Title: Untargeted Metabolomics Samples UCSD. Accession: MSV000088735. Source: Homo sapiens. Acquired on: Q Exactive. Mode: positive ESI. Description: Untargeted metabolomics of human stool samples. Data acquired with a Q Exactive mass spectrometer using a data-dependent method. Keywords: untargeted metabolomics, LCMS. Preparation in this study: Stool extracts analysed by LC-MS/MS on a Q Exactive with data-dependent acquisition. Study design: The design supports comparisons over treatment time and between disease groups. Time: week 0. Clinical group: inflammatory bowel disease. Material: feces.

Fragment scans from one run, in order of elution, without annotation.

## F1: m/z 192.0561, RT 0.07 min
(87.044,36),(87.092,51),(107.960,81),(123.965,45),(128.020,63),(134.998,25),(141.971,22),(149.014,117),(151.029,1000),(151.950,25),(152.033,43),(153.028,156),(167.024,120),(169.040,622),(170.973,23),(171.038,64),(177.020,27),(179.036,76)

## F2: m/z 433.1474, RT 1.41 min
(70.066,57),(72.081,126),(86.097,86),(90.977,51),(91.891,89),(117.925,45),(128.970,40),(134.906,43),(175.037,139),(187.145,60),(196.929,43),(217.082,60),(256.224,45),(330.674,47),(422.074,49),(433.147,1000)

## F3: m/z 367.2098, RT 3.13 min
(81.070,16),(84.081,22),(85.029,30),(86.097,25),(91.891,20),(93.070,30),(124.076,40),(131.049,19),(137.060,18),(140.017,22),(142.013,18),(177.055,30),(246.098,26),(283.091,19),(349.182,16),(349.201,26),(350.203,17),(367.209,1000)

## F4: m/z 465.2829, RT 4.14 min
(76.039,111),(79.054,83),(81.070,167),(85.029,106),(85.065,90),(93.070,124),(95.086,153),(107.086,107),(109.101,86),(119.086,99),(131.086,120),(133.102,123),(157.101,83),(159.117,109),(377.248,137),(395.259,101),(430.295,154),(465.282,1000)

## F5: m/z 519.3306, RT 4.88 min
(67.055,49),(69.070,63),(81.070,101),(91.893,54),(93.070,79),(95.086,56),(107.086,99),(119.086,70),(121.102,51),(126.022,56),(131.086,50),(133.101,91),(135.117,62),(184.074,47),(261.146,62),(264.269,89),(281.173,58),(519.331,1000)

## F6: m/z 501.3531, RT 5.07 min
(56.060,50),(59.089,63),(81.070,112),(90.026,61),(90.977,138),(91.891,149),(91.911,60),(95.086,90),(109.101,101),(133.101,66),(189.091,64),(195.003,89),(277.152,70),(282.866,73),(298.167,72),(326.814,82),(501.354,1000)
